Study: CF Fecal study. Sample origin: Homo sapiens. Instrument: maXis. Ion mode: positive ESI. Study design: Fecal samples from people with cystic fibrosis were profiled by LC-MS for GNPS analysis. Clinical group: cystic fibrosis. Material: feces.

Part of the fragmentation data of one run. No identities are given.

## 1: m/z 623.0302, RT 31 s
229.9242 <16.3>; 265.9395 <20.6>; 289.9402 <21.5>; 331.9503 <59.7>; 333.9505 <24.1>; 349.9637 <28.7>; 351.9576 <19.1>; 371.9754 <16.3>; 373.9614 <20.2>; 391.9718 <26.4>; 393.9702 <63.0>; 413.9781 <17.0>; 414.9571 <18.8>; 415.9733 <32.4>; 455.9916 <29.2>; 456.9972 <19.9>; 475.9937 <42.9>; 477.9908 <26.1>; 540.0029 <97.8>; 541.0106 <16.3>; 558.0179 <69.0>; 623.0309 <100.0>

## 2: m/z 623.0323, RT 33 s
245.9416 <26.0>; 247.9313 <16.9>; 267.9361 <9.4>; 269.9378 <18.7>; 289.9454 <10.4>; 310.9951 <13.5>; 331.9546 <20.4>; 333.9525 <11.1>; 351.9575 <22.6>; 353.9576 <12.2>; 393.9708 <20.4>; 413.9741 <12.6>; 415.9719 <18.3>; 455.9873 <23.2>; 457.9778 <15.2>; 475.9931 <21.7>; 477.9903 <28.1>; 520.0001 <9.9>; 540.0089 <59.8>; 541.0054 <21.1>; 558.0153 <23.0>; 623.0281 <100.0>

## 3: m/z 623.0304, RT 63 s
248.9796 <17.1>; 267.9372 <14.2>; 274.9328 <18.5>; 287.9456 <11.1>; 292.9266 <12.5>; 329.9554 <15.2>; 331.9547 <33.9>; 333.9480 <19.9>; 349.9658 <13.3>; 351.9596 <18.1>; 373.9628 <19.3>; 393.9734 <48.5>; 413.9766 <21.4>; 415.9720 <19.4>; 455.9889 <49.0>; 457.9821 <10.9>; 475.9925 <49.0>; 477.9872 <31.8>; 540.0034 <83.5>; 541.0104 <15.7>; 558.0125 <39.6>; 623.0295 <100.0>

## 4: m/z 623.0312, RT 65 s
125.9913 <20.0>; 247.9347 <14.3>; 269.9407 <18.0>; 274.9296 <17.6>; 289.9417 <20.8>; 290.9269 <14.5>; 329.9579 <24.9>; 331.9548 <39.5>; 353.9554 <22.6>; 373.9596 <13.2>; 391.9707 <13.5>; 393.9715 <63.2>; 413.9749 <33.8>; 415.9700 <22.1>; 455.9842 <33.0>; 457.9782 <19.4>; 475.9925 <41.4>; 477.9903 <39.2>; 540.0052 <93.8>; 541.0084 <23.7>; 558.0157 <34.2>; 623.0305 <100.0>

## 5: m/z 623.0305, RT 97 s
204.9751 <12.1>; 245.9366 <12.7>; 269.9360 <11.5>; 290.9234 <15.8>; 291.9424 <15.7>; 309.9479 <13.3>; 331.9507 <21.2>; 333.9492 <11.9>; 351.9585 <16.0>; 352.9445 <12.6>; 353.9534 <13.2>; 393.9696 <17.6>; 411.9801 <11.9>; 413.9766 <28.8>; 415.9708 <23.1>; 455.9821 <32.6>; 475.9936 <31.6>; 477.9907 <44.2>; 540.0059 <71.6>; 541.0111 <12.5>; 558.0121 <41.9>; 623.0312 <100.0>

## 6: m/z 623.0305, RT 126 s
210.9216 <10.3>; 245.9388 <13.3>; 269.9342 <15.5>; 289.9406 <16.0>; 290.9236 <16.4>; 311.9476 <12.8>; 329.9540 <14.2>; 331.9519 <21.8>; 333.9485 <17.8>; 351.9579 <25.1>; 393.9688 <58.4>; 413.9770 <23.4>; 415.9730 <14.2>; 455.9891 <25.6>; 457.9785 <12.2>; 475.9929 <36.2>; 477.9864 <56.9>; 478.9907 <11.9>; 540.0052 <95.7>; 541.0134 <19.6>; 558.0169 <18.6>; 623.0307 <100.0>

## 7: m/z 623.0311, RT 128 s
125.9924 <9.3>; 245.9352 <10.6>; 247.9322 <7.8>; 267.9409 <8.4>; 269.9383 <15.4>; 287.9474 <11.9>; 289.9450 <11.8>; 311.9465 <11.8>; 329.9602 <10.0>; 331.9532 <27.7>; 351.9580 <21.8>; 352.9415 <9.1>; 373.9638 <12.5>; 393.9686 <31.3>; 413.9754 <14.6>; 415.9738 <16.3>; 455.9854 <23.4>; 475.9947 <39.3>; 477.9885 <25.3>; 540.0046 <73.2>; 558.0139 <24.3>; 623.0302 <100.0>

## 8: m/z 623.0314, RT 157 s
125.9914 <14.1>; 206.9695 <12.9>; 245.9371 <16.0>; 269.9380 <27.6>; 289.9455 <16.4>; 290.9254 <13.5>; 291.9380 <14.9>; 309.9516 <12.9>; 329.9566 <16.4>; 331.9542 <33.0>; 353.9534 <18.2>; 393.9709 <30.5>; 413.9756 <29.0>; 415.9720 <22.8>; 455.9871 <36.5>; 457.9827 <15.1>; 475.9925 <42.3>; 477.9889 <47.6>; 540.0061 <86.8>; 541.0037 <24.8>; 558.0159 <41.7>; 623.0288 <100.0>

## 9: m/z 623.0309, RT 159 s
125.9886 <14.3>; 186.9612 <18.1>; 247.9291 <15.2>; 269.9367 <15.2>; 274.9289 <13.9>; 289.9448 <20.1>; 291.9409 <14.0>; 329.9552 <16.0>; 331.9514 <30.5>; 351.9581 <18.3>; 353.9566 <16.9>; 393.9710 <42.8>; 413.9769 <30.1>; 414.9626 <16.0>; 415.9682 <24.5>; 455.9862 <61.7>; 457.9781 <17.0>; 475.9948 <38.4>; 477.9888 <55.0>; 540.0054 <100.0>; 558.0167 <43.9>; 623.0309 <79.6>

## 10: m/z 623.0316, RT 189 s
212.9133 <15.0>; 227.9313 <13.5>; 245.9345 <13.6>; 269.9350 <14.1>; 289.9415 <42.8>; 290.0028 <13.3>; 309.9641 <13.0>; 331.9534 <36.1>; 349.9675 <13.0>; 351.9540 <23.2>; 352.9380 <16.4>; 393.9668 <62.1>; 413.9756 <38.2>; 415.9709 <19.3>; 455.9854 <50.6>; 475.9922 <40.9>; 477.9907 <72.3>; 478.9830 <14.1>; 540.0040 <100.0>; 541.0065 <17.3>; 558.0148 <34.2>; 623.0309 <95.4>

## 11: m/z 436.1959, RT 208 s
120.0815 <43.3>; 131.0490 <51.9>; 133.0657 <72.7>; 137.0587 <72.7>; 147.0457 <59.2>; 149.0602 <60.0>; 150.0643 <42.0>; 151.0416 <40.4>; 161.0583 <59.6>; 162.0652 <62.8>; 179.0653 <49.8>; 183.1047 <40.4>; 195.0603 <89.4>; 204.0712 <34.7>; 221.0797 <100.0>; 233.0847 <47.8>; 285.1067 <54.3>; 327.1186 <64.5>; 345.1288 <63.7>; 357.1312 <34.7>; 358.1752 <46.9>; 436.1938 <53.9>

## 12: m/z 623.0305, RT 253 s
125.9920 <18.0>; 177.0565 <12.9>; 204.9744 <13.0>; 217.1301 <12.9>; 243.9417 <18.5>; 267.9395 <18.6>; 287.9488 <15.0>; 290.9311 <11.9>; 291.9349 <15.0>; 331.9572 <16.8>; 349.9657 <14.1>; 351.9598 <23.6>; 373.9664 <15.9>; 393.9716 <47.2>; 413.9796 <17.4>; 415.9734 <14.5>; 455.9884 <50.6>; 475.9922 <36.8>; 477.9875 <23.3>; 540.0065 <85.9>; 558.0116 <17.0>; 623.0291 <100.0>

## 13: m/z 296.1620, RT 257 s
106.0629 <13.8>; 110.0593 <31.1>; 124.0754 <61.8>; 125.0830 <67.2>; 132.0796 <9.7>; 136.0732 <14.1>; 138.0892 <9.0>; 164.0718 <21.6>; 180.1017 <13.0>; 211.1221 <16.9>; 212.1281 <9.5>; 225.1365 <14.2>; 247.2444 <11.3>; 261.1906 <9.7>; 266.1488 <10.7>; 270.1361 <9.5>; 275.0258 <15.9>; 283.1457 <16.6>; 285.1599 <53.5>; 286.1624 <13.8>; 287.1556 <12.4>; 296.1621 <100.0>

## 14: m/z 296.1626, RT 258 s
96.0800 <6.0>; 106.0644 <8.1>; 110.0595 <32.8>; 124.0757 <64.5>; 125.0825 <37.4>; 126.0905 <16.5>; 132.0809 <7.3>; 136.0737 <13.7>; 164.0705 <16.8>; 166.0871 <5.2>; 180.1006 <14.2>; 211.1245 <8.6>; 212.1314 <6.9>; 225.1397 <10.2>; 266.1501 <6.1>; 269.1278 <6.2>; 270.1373 <5.4>; 283.1425 <9.8>; 285.1591 <37.8>; 286.1635 <7.1>; 287.1582 <8.6>; 296.1622 <100.0>

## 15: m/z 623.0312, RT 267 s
166.0853 <16.4>; 291.9382 <24.4>; 307.1638 <19.2>; 319.1639 <17.1>; 331.9546 <46.8>; 351.9599 <20.5>; 373.1721 <45.5>; 373.9558 <22.1>; 393.9697 <33.1>; 413.9781 <29.2>; 415.9704 <18.6>; 455.9863 <28.1>; 465.2244 <17.4>; 466.2329 <16.5>; 475.9955 <29.4>; 477.9883 <41.6>; 540.0078 <66.0>; 541.0067 <27.9>; 558.0185 <33.3>; 589.2988 <17.7>; 621.3282 <25.1>; 623.0313 <100.0>

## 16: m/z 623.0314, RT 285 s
232.1213 <12.9>; 259.1080 <14.5>; 267.9432 <12.5>; 277.1013 <9.9>; 289.9409 <11.7>; 291.9378 <11.0>; 301.1525 <10.2>; 311.9460 <18.1>; 331.9530 <23.2>; 333.9496 <14.5>; 351.9612 <12.1>; 353.9550 <17.3>; 393.9697 <26.4>; 413.9735 <21.1>; 415.9707 <11.5>; 455.9841 <22.5>; 475.9919 <43.0>; 477.9906 <33.4>; 485.1504 <13.6>; 540.0028 <71.7>; 558.0162 <25.3>; 623.0309 <100.0>

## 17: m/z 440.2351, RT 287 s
117.0323 <3.8>; 124.0741 <8.8>; 145.0280 <25.0>; 146.0321 <5.4>; 149.0588 <5.5>; 165.0551 <2.7>; 177.0546 <100.0>; 178.0584 <8.8>; 237.0896 <2.8>; 265.0859 <2.7>; 265.1525 <2.8>; 272.0931 <3.3>; 291.1367 <5.3>; 292.1349 <4.0>; 293.0797 <10.2>; 295.0924 <4.0>; 307.0987 <5.5>; 315.1578 <2.4>; 323.0890 <3.4>; 325.1045 <11.1>; 351.0901 <5.1>; 440.2354 <11.0>

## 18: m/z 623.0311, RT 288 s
125.9895 <20.5>; 166.0870 <22.7>; 267.9391 <16.8>; 274.9313 <16.2>; 289.9398 <25.2>; 291.9398 <15.5>; 309.9500 <16.9>; 330.9500 <13.0>; 331.9538 <44.3>; 333.1813 <25.7>; 333.9488 <19.4>; 373.9639 <16.1>; 393.9704 <52.4>; 395.9644 <14.5>; 413.9754 <23.3>; 415.9712 <20.5>; 455.9870 <32.7>; 475.9943 <41.3>; 477.9861 <36.7>; 540.0058 <97.2>; 558.0147 <30.6>; 623.0303 <100.0>

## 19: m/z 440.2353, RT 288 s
117.0348 <6.2>; 145.0283 <39.5>; 146.0291 <5.5>; 149.0599 <7.0>; 150.0666 <2.8>; 159.1192 <3.0>; 177.0541 <100.0>; 178.0586 <8.9>; 201.0508 <5.6>; 265.0860 <3.4>; 294.0862 <3.7>; 307.0945 <6.1>; 308.0653 <10.5>; 325.1061 <5.4>; 351.0876 <10.3>; 365.2855 <3.7>; 366.2860 <4.5>; 385.3163 <3.2>; 401.3058 <4.7>; 404.2507 <3.0>; 422.1544 <2.9>; 440.2345 <4.5>

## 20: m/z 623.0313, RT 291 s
208.0963 <16.7>; 209.0986 <10.7>; 210.1129 <20.1>; 274.9344 <12.1>; 287.9473 <19.4>; 289.9443 <21.0>; 290.9297 <14.9>; 311.9489 <17.2>; 329.9571 <11.7>; 331.9521 <20.9>; 333.1793 <50.8>; 373.9616 <12.5>; 393.9662 <40.9>; 413.9760 <31.7>; 415.9708 <22.0>; 455.9870 <18.9>; 475.9934 <28.1>; 477.9898 <45.5>; 540.0061 <61.4>; 541.0100 <14.6>; 558.0131 <21.0>; 623.0311 <100.0>

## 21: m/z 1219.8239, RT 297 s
245.1538 <4.2>; 271.1700 <9.1>; 272.1708 <2.8>; 335.2370 <16.0>; 336.2386 <5.6>; 353.2476 <100.0>; 354.2503 <18.8>; 355.2570 <3.2>; 371.2574 <47.2>; 372.2613 <11.3>; 373.2634 <2.3>; 389.2687 <90.4>; 390.2708 <22.2>; 391.2764 <5.9>; 407.2786 <26.0>; 408.2819 <7.6>; 796.5425 <2.5>; 813.5508 <92.5>; 814.5534 <47.5>; 815.5541 <14.6>; 816.5577 <3.1>

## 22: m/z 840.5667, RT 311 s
355.2625 <3.9>; 356.2669 <4.6>; 357.2691 <2.3>; 374.2770 <2.4>; 429.2607 <7.5>; 430.2634 <4.3>; 431.2772 <100.0>; 432.2803 <24.1>; 433.2825 <3.0>; 449.2882 <2.3>; 840.5667 <12.0>

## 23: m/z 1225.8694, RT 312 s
337.2477 <5.4>; 342.7829 <5.1>; 355.2631 <60.9>; 355.3374 <7.6>; 356.2660 <32.4>; 357.2809 <9.6>; 373.2729 <100.0>; 374.2738 <26.8>; 375.2743 <8.0>; 817.5795 <46.7>; 818.5868 <27.3>; 819.5833 <11.2>

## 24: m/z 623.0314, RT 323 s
125.9918 <34.0>; 164.9598 <16.6>; 248.9820 <15.4>; 287.9492 <15.0>; 289.9403 <38.8>; 290.9272 <15.7>; 311.9465 <16.0>; 329.9582 <18.8>; 331.9504 <25.7>; 332.9529 <15.6>; 351.9586 <17.4>; 391.9671 <30.3>; 393.9703 <47.1>; 413.9804 <37.2>; 455.9903 <38.4>; 457.9772 <26.8>; 475.9907 <35.0>; 477.9911 <21.6>; 540.0046 <99.0>; 558.0142 <32.8>; 621.4177 <22.6>; 623.0311 <100.0>

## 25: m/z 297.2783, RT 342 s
95.0857 <3.7>; 105.0700 <3.8>; 119.0832 <3.7>; 121.1028 <6.3>; 123.1156 <8.0>; 133.1027 <6.3>; 191.1798 <4.7>; 250.2550 <13.4>; 257.2531 <6.0>; 262.2504 <4.1>; 280.2627 <100.0>; 281.2645 <30.4>

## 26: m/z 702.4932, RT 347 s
240.2693 <4.0>; 252.2681 <3.1>; 270.2796 <33.5>; 271.2823 <7.4>; 288.2900 <100.0>; 289.2931 <12.5>; 702.4934 <7.7>

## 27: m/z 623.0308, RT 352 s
167.9989 <17.2>; 204.9685 <16.9>; 274.9327 <13.8>; 287.9502 <14.2>; 291.9437 <16.5>; 292.9174 <14.8>; 331.9550 <23.1>; 352.9423 <14.3>; 357.2755 <15.2>; 373.9614 <17.7>; 393.9709 <31.5>; 413.9759 <20.4>; 415.9741 <23.8>; 455.9836 <39.9>; 457.9782 <27.0>; 475.9942 <33.8>; 476.9935 <13.4>; 477.9891 <28.6>; 540.0062 <100.0>; 541.0059 <14.0>; 558.0122 <36.8>; 623.0301 <84.4>

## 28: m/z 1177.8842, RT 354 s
339.2681 <5.6>; 357.2810 <100.0>; 358.2827 <36.9>; 359.2848 <4.1>; 375.2894 <13.4>; 376.2923 <2.2>; 393.3001 <2.8>; 749.5717 <2.6>; 767.5795 <2.3>; 785.5941 <49.5>; 786.5959 <30.4>; 787.5991 <5.9>

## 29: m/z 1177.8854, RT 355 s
339.2685 <3.9>; 357.2797 <100.0>; 358.2825 <24.2>; 359.2854 <2.6>; 375.2885 <7.8>; 376.2909 <2.8>; 785.5925 <31.8>; 786.5946 <16.0>; 787.5981 <4.6>

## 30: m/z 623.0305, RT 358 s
269.9382 <22.5>; 270.0060 <13.4>; 288.9281 <13.1>; 289.9435 <37.1>; 290.9308 <23.1>; 311.9460 <22.5>; 331.9509 <56.7>; 351.9566 <22.9>; 353.9559 <19.1>; 371.9700 <16.3>; 393.9708 <71.1>; 395.9703 <14.9>; 413.9757 <31.1>; 415.9751 <15.3>; 455.9873 <22.7>; 457.9772 <14.7>; 475.9925 <31.5>; 477.9871 <36.6>; 540.0064 <82.7>; 541.0081 <27.7>; 558.0159 <51.3>; 623.0312 <100.0>

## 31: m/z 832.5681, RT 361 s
198.0541 <2.7>; 268.2605 <2.5>; 299.2582 <100.0>; 300.2621 <19.5>; 301.2632 <2.1>; 357.2775 <6.1>; 358.2817 <2.7>; 375.2883 <2.1>; 383.3296 <5.0>; 384.3336 <2.0>; 422.2644 <4.1>; 440.2772 <81.4>; 441.2793 <21.2>; 442.2784 <2.4>

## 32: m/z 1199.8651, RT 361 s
415.2824 <100.0>; 416.2849 <23.9>; 417.2879 <4.6>; 433.2912 <8.7>; 807.5730 <44.2>; 808.5770 <18.5>; 809.5791 <5.5>

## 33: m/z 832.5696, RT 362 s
268.2623 <2.9>; 299.2582 <43.5>; 300.2614 <8.3>; 357.2764 <2.2>; 422.2643 <5.8>; 440.2778 <100.0>; 441.2801 <17.7>; 442.2814 <3.3>

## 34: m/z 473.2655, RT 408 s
120.9674 <11.3>; 136.9388 <11.4>; 165.0939 <8.7>; 176.9899 <9.9>; 192.9543 <15.1>; 195.0010 <38.9>; 270.9351 <12.5>; 290.9323 <14.8>; 308.9411 <34.5>; 313.2731 <59.3>; 314.2760 <9.5>; 353.2604 <13.3>; 364.9680 <12.5>; 415.2237 <35.4>; 431.1907 <14.6>; 433.2319 <100.0>; 434.2350 <12.6>; 449.1949 <21.8>; 450.1989 <18.7>; 451.7479 <14.2>; 467.2047 <10.9>; 473.2646 <9.6>

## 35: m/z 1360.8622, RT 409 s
282.2832 <2.1>; 313.2729 <24.0>; 314.2766 <4.6>; 393.2380 <4.5>; 436.2827 <21.5>; 437.2834 <6.8>; 454.2930 <100.0>; 455.2958 <21.5>; 456.2975 <4.8>; 907.5757 <30.9>; 908.5772 <12.3>; 909.5877 <6.8>; 1360.8752 <3.1>

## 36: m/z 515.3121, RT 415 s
104.1063 <86.2>; 146.9810 <51.8>; 180.9620 <7.9>; 184.0710 <12.4>; 313.2726 <43.3>; 415.2302 <11.6>; 431.1861 <7.2>; 459.2461 <100.0>; 459.3104 <7.8>; 460.2479 <15.6>; 478.3263 <9.9>; 496.3362 <9.0>; 515.3183 <24.5>

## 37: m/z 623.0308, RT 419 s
245.9373 <31.1>; 287.9514 <23.5>; 289.9433 <28.8>; 290.9229 <20.1>; 331.9545 <34.8>; 332.9351 <20.8>; 349.9593 <20.5>; 351.9619 <21.2>; 373.9618 <21.8>; 393.9706 <48.6>; 413.9793 <32.5>; 414.9660 <26.6>; 415.9716 <25.4>; 455.9851 <60.1>; 475.9926 <26.1>; 477.9880 <57.4>; 540.0034 <91.3>; 541.0047 <34.8>; 558.0175 <36.4>; 619.3646 <19.8>; 620.3698 <24.4>; 623.0301 <100.0>

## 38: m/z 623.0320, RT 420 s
245.9341 <17.5>; 287.9452 <18.7>; 290.9278 <13.8>; 291.9361 <14.8>; 292.9183 <15.0>; 311.9486 <21.1>; 329.9553 <31.0>; 331.9540 <20.1>; 349.9713 <14.4>; 352.9467 <19.2>; 371.9664 <28.1>; 373.9647 <16.5>; 393.9701 <41.6>; 413.9757 <28.8>; 415.9706 <23.8>; 455.9844 <43.3>; 475.9945 <28.6>; 476.9861 <14.4>; 477.9897 <56.8>; 540.0032 <100.0>; 558.0163 <53.7>; 623.0294 <89.3>

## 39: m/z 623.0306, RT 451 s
125.9930 <20.5>; 268.9853 <13.9>; 269.9355 <17.7>; 283.0190 <23.3>; 288.9330 <15.7>; 289.9455 <25.0>; 292.9191 <13.3>; 333.9497 <17.4>; 341.3031 <32.4>; 351.9544 <13.0>; 352.9625 <12.9>; 393.9703 <41.6>; 413.9780 <20.3>; 415.9727 <13.3>; 416.9654 <13.1>; 455.9863 <32.3>; 475.9900 <30.0>; 477.9867 <48.7>; 540.0042 <57.5>; 541.0027 <18.9>; 558.0205 <30.0>; 623.0308 <100.0>

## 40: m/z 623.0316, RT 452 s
191.9580 <14.3>; 245.9405 <13.7>; 248.9152 <16.9>; 254.9192 <13.7>; 268.9251 <13.4>; 283.0156 <22.8>; 287.9475 <19.4>; 289.9471 <22.1>; 331.9511 <39.6>; 349.9644 <15.4>; 371.9665 <15.7>; 393.9669 <23.6>; 413.9771 <30.9>; 415.9723 <17.7>; 443.2539 <21.0>; 455.9853 <23.2>; 475.9957 <47.0>; 477.9863 <48.6>; 540.0054 <79.8>; 541.0092 <16.1>; 558.0109 <37.4>; 623.0342 <100.0>

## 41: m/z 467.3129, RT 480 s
184.0734 <3.6>; 273.1844 <4.3>; 283.1740 <11.5>; 345.1573 <3.7>; 464.3017 <4.4>; 467.3119 <100.0>

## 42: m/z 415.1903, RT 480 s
130.9907 <5.0>; 151.0744 <4.8>; 159.0206 <7.0>; 213.0692 <4.2>; 227.0834 <6.1>; 271.1524 <5.6>; 293.1365 <7.0>; 294.1389 <4.0>; 295.1496 <44.2>; 296.1500 <6.5>; 297.1457 <30.2>; 298.1494 <5.2>; 323.1431 <19.5>; 324.1459 <3.5>; 325.1436 <5.9>; 341.1534 <36.4>; 342.1533 <5.3>; 343.1502 <22.2>; 397.1835 <10.1>; 397.2941 <5.3>; 399.1766 <9.3>; 415.1897 <100.0>

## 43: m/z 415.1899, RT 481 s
160.9973 <7.3>; 163.0138 <4.8>; 177.0129 <4.9>; 185.0382 <5.6>; 187.0519 <9.0>; 199.0575 <5.8>; 213.0296 <6.4>; 213.0680 <9.1>; 227.0862 <4.9>; 271.1542 <6.3>; 293.1326 <5.4>; 295.1483 <48.0>; 296.1554 <13.5>; 297.1451 <19.7>; 323.1443 <33.4>; 324.1448 <9.4>; 325.1385 <6.5>; 341.1538 <33.4>; 342.1581 <7.7>; 343.1517 <15.5>; 397.1797 <10.1>; 415.1909 <100.0>

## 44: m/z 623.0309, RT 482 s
125.9946 <10.7>; 204.9704 <13.1>; 267.9404 <14.4>; 268.9852 <13.3>; 269.9372 <16.5>; 289.9411 <21.0>; 311.9444 <9.6>; 331.9518 <34.3>; 333.9478 <10.9>; 351.9607 <22.8>; 353.9520 <11.5>; 393.9725 <28.6>; 413.9767 <15.4>; 415.9770 <24.8>; 455.9894 <21.7>; 457.9782 <17.7>; 475.9884 <34.5>; 477.9882 <31.4>; 540.0054 <63.9>; 541.0112 <12.9>; 558.0203 <20.3>; 623.0302 <100.0>

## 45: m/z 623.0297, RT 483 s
120.9658 <15.5>; 274.9315 <21.9>; 291.9369 <19.4>; 297.2037 <15.8>; 310.9355 <17.8>; 323.2570 <32.0>; 324.2858 <18.1>; 331.9520 <29.0>; 346.2714 <22.9>; 349.9615 <15.0>; 351.9561 <28.0>; 393.9708 <52.5>; 413.9792 <34.9>; 415.9713 <17.6>; 455.9893 <52.7>; 475.9880 <31.9>; 477.9876 <54.7>; 479.0117 <20.6>; 540.0079 <76.3>; 540.9987 <19.0>; 558.0184 <29.8>; 623.0294 <100.0>

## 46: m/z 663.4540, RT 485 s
161.1310 <6.1>; 179.1441 <5.9>; 245.2258 <6.8>; 251.0622 <4.5>; 263.2355 <5.6>; 279.2299 <7.0>; 343.1609 <27.8>; 344.1644 <8.5>; 345.1761 <99.8>; 346.1803 <18.3>; 347.1730 <53.7>; 348.1751 <16.1>; 349.1739 <16.9>; 361.1702 <11.3>; 363.1886 <30.7>; 364.1870 <8.3>; 365.1827 <15.0>; 367.1822 <7.3>; 381.1967 <7.8>; 645.4406 <7.3>; 647.4364 <5.8>; 663.4532 <100.0>

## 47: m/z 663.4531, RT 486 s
165.1272 <4.7>; 179.1428 <4.4>; 245.2239 <8.8>; 263.2364 <7.3>; 279.2323 <6.0>; 327.1685 <4.5>; 341.1438 <6.5>; 343.1598 <32.4>; 344.1638 <8.0>; 345.1763 <100.0>; 346.1785 <17.8>; 347.1729 <48.5>; 348.1783 <12.1>; 349.1684 <21.6>; 361.1720 <8.0>; 363.1884 <31.8>; 364.1902 <6.7>; 365.1879 <16.4>; 645.4434 <7.7>; 647.4387 <5.9>; 648.4404 <4.7>; 663.4526 <83.7>

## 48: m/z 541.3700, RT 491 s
355.3248 <13.0>; 356.3198 <6.3>; 435.2839 <9.8>; 541.3691 <100.0>

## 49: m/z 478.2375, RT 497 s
165.0891 <4.3>; 227.1436 <3.1>; 341.2470 <12.8>; 342.2497 <3.1>; 399.1712 <4.3>; 403.1699 <4.1>; 417.1860 <25.6>; 418.1896 <11.3>; 419.1898 <17.6>; 420.1973 <5.6>; 421.1967 <6.1>; 435.1934 <10.6>; 437.2067 <37.2>; 438.2128 <8.7>; 439.2092 <16.0>; 440.2068 <3.6>; 443.3484 <3.6>; 455.2213 <100.0>; 456.2263 <23.2>; 457.2212 <43.1>; 458.2209 <8.3>; 478.2376 <13.8>

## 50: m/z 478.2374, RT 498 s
341.2460 <13.2>; 342.2481 <4.1>; 357.2753 <2.8>; 363.1722 <7.2>; 365.1703 <3.4>; 403.1648 <3.9>; 417.1837 <34.4>; 418.1871 <7.0>; 419.1935 <21.0>; 420.1962 <6.0>; 421.1963 <6.1>; 435.1938 <11.5>; 436.1992 <3.1>; 437.2094 <39.6>; 438.2115 <13.0>; 439.2084 <15.8>; 440.2068 <3.0>; 455.2221 <100.0>; 456.2248 <27.8>; 457.2192 <35.1>; 458.2211 <11.9>; 478.2361 <17.5>

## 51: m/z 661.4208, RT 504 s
245.0501 <4.8>; 263.0638 <5.6>; 281.0730 <6.4>; 343.1612 <24.2>; 344.1641 <6.0>; 345.1585 <13.7>; 346.1609 <4.6>; 347.1584 <7.7>; 359.1561 <5.1>; 361.1729 <45.8>; 362.1767 <9.7>; 363.1693 <24.3>; 364.1738 <7.0>; 365.1687 <12.6>; 377.1656 <4.8>; 379.1829 <100.0>; 380.1851 <24.6>; 381.1803 <60.1>; 382.1821 <18.2>; 383.1791 <35.2>; 659.4224 <93.2>; 661.4200 <71.8>

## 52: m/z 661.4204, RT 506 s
263.0615 <4.7>; 281.0719 <6.1>; 283.0690 <6.0>; 343.1617 <19.3>; 344.1638 <5.9>; 345.1591 <19.0>; 346.1590 <6.4>; 347.1574 <7.3>; 361.1734 <40.1>; 362.1752 <7.3>; 363.1692 <23.3>; 364.1702 <8.1>; 365.1680 <10.2>; 377.1688 <4.8>; 379.1830 <92.1>; 380.1853 <16.3>; 381.1800 <58.3>; 382.1805 <16.3>; 383.1779 <35.3>; 384.1801 <6.1>; 659.4218 <100.0>; 661.4197 <63.2>

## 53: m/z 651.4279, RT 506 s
215.0576 <7.2>; 271.0842 <2.2>; 284.0910 <2.5>; 299.0935 <2.5>; 335.1670 <2.5>; 351.1625 <7.2>; 352.1663 <4.8>; 353.1779 <32.8>; 354.1770 <4.7>; 355.1852 <2.4>; 367.1637 <2.3>; 369.1813 <5.2>; 370.1899 <8.7>; 371.1878 <100.0>; 371.2493 <3.1>; 372.1908 <22.5>; 373.1865 <9.7>; 379.1822 <2.7>; 389.1959 <2.7>; 390.1975 <2.4>; 649.4291 <7.5>; 651.4274 <74.7>

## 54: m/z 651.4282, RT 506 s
173.0151 <4.1>; 185.0115 <3.0>; 215.0558 <8.8>; 265.0839 <3.4>; 271.0830 <2.9>; 297.0959 <3.0>; 311.1155 <3.0>; 351.1642 <9.6>; 351.2432 <2.9>; 352.1671 <3.6>; 353.1767 <39.2>; 354.1787 <4.8>; 355.1793 <2.9>; 369.1884 <11.4>; 370.1902 <6.5>; 371.1887 <100.0>; 372.1900 <25.2>; 373.1893 <6.0>; 374.1866 <2.9>; 390.1941 <3.7>; 649.4217 <9.5>; 651.4257 <63.7>

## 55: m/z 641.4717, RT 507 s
122.0573 <6.3>; 158.0821 <7.6>; 175.1480 <8.8>; 203.1830 <4.7>; 220.0349 <23.0>; 238.0495 <6.3>; 256.0571 <7.0>; 274.0671 <27.4>; 321.2455 <4.4>; 343.2202 <100.0>; 344.2265 <26.9>; 345.2314 <5.0>; 346.2706 <6.0>; 369.3478 <10.8>; 370.3672 <4.8>

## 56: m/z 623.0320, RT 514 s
147.0458 <25.9>; 165.0916 <34.3>; 245.9342 <20.0>; 250.9193 <21.0>; 268.9904 <34.3>; 288.9996 <19.8>; 311.9502 <20.6>; 321.2483 <20.6>; 331.9552 <22.1>; 333.9471 <27.4>; 349.9645 <25.1>; 351.9621 <18.7>; 373.9625 <42.5>; 393.9687 <59.8>; 413.9789 <34.9>; 415.9696 <42.1>; 475.9969 <65.7>; 477.9881 <30.1>; 540.0083 <88.0>; 541.0086 <20.6>; 558.0119 <51.8>; 623.0303 <100.0>

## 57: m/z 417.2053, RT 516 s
145.0061 <3.0>; 147.0051 <2.9>; 159.0223 <3.2>; 185.0368 <2.4>; 215.0851 <2.5>; 227.0855 <2.5>; 241.1001 <4.2>; 295.1455 <2.2>; 297.1637 <75.0>; 298.1672 <13.6>; 299.1628 <23.0>; 300.1674 <3.2>; 325.1577 <15.4>; 326.1613 <3.2>; 327.1584 <7.3>; 343.1688 <27.1>; 344.1725 <6.9>; 345.1673 <12.0>; 399.1938 <13.2>; 400.2018 <3.0>; 401.1923 <6.1>; 417.2060 <100.0>

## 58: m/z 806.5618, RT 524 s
121.1015 <6.7>; 142.9230 <8.1>; 144.9196 <7.6>; 172.9379 <6.7>; 190.9442 <89.2>; 192.9409 <70.2>; 193.9431 <7.2>; 194.9424 <6.9>; 215.1790 <6.6>; 337.2732 <82.5>; 338.2790 <7.2>; 343.1614 <27.8>; 344.1649 <7.1>; 345.1549 <13.7>; 419.1863 <7.3>; 431.2771 <7.3>; 453.1744 <93.2>; 454.1811 <28.0>; 455.1717 <100.0>; 456.1761 <12.4>; 457.1692 <11.6>; 806.5630 <27.2>

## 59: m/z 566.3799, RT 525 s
109.0998 <21.0>; 123.1150 <20.7>; 161.1305 <23.6>; 179.1785 <16.1>; 245.2270 <49.5>; 246.2288 <15.9>; 263.2372 <100.0>; 264.2403 <33.1>; 279.2310 <31.0>; 337.2762 <40.7>; 343.1602 <56.2>; 344.1604 <23.9>; 345.1571 <50.7>; 346.1632 <20.2>; 347.1545 <34.9>; 355.2813 <19.2>; 417.1969 <67.3>; 418.1989 <17.3>; 419.1941 <66.6>; 420.1951 <34.0>; 421.1931 <66.7>; 422.2007 <16.9>

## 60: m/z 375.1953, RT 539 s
145.0090 <3.3>; 173.0390 <3.0>; 175.0361 <4.5>; 178.0123 <3.3>; 187.0197 <3.7>; 187.0540 <7.9>; 193.0096 <4.7>; 203.0456 <3.2>; 205.0225 <3.0>; 213.0468 <4.6>; 219.0457 <4.2>; 245.0560 <5.1>; 255.1138 <4.3>; 263.0691 <12.0>; 265.0689 <4.5>; 297.1642 <18.2>; 299.1631 <8.6>; 328.1581 <4.3>; 357.1849 <31.0>; 358.1938 <5.3>; 359.1794 <12.9>; 375.1956 <100.0>
